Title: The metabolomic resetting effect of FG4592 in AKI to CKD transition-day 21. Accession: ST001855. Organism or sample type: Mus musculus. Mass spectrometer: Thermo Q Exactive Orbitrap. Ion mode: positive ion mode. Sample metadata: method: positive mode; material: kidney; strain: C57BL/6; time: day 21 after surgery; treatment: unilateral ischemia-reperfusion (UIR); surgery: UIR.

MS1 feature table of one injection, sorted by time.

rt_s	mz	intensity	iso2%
88	190.1	2.0e6	-
88	326.0	1.9e6	-
88	137.1	1.4e6	-
88	282.1	1.2e6	-
88	204.1	1.1e6	-
88	351.1	9.5e5	-
88	115.0	9.2e5	-
88	413.2	9.2e5	-
88	208.1	8.4e5	-
88	199.2	7.6e5	-
88	261.1	5.9e5	-
88	221.1	5.6e5	-
88	186.0	3.1e5	-
89	234.1	4.0e6	-
89	87.0	3.8e6	-
89	86.1	3.7e6	-
89	252.1	3.7e6	-
89	140.0	3.1e6	-
89	137.1	2.9e6	-
89	170.0	2.8e6	-
89	235.1	2.7e6	-
89	168.1	2.4e6	-
89	310.1	2.4e6	-
89	278.1	1.6e6	-
89	191.1	1.4e6	-
89	117.0	1.1e6	-
89	166.1	9.2e5	-
89	124.0	8.9e5	-
89	172.1	8.0e5	-
89	284.1	6.6e5	-
89	119.1	5.9e5	-
89	340.0	5.2e5	-
89	233.1	3.9e5	-
89	450.1	3.7e5	-
89	125.1	2.5e5	-
91	86.1	3.5e6	-
91	221.2	3.4e6	-
91	219.2	3.1e6	-
91	131.1	2.9e6	-
91	261.0	2.7e6	-
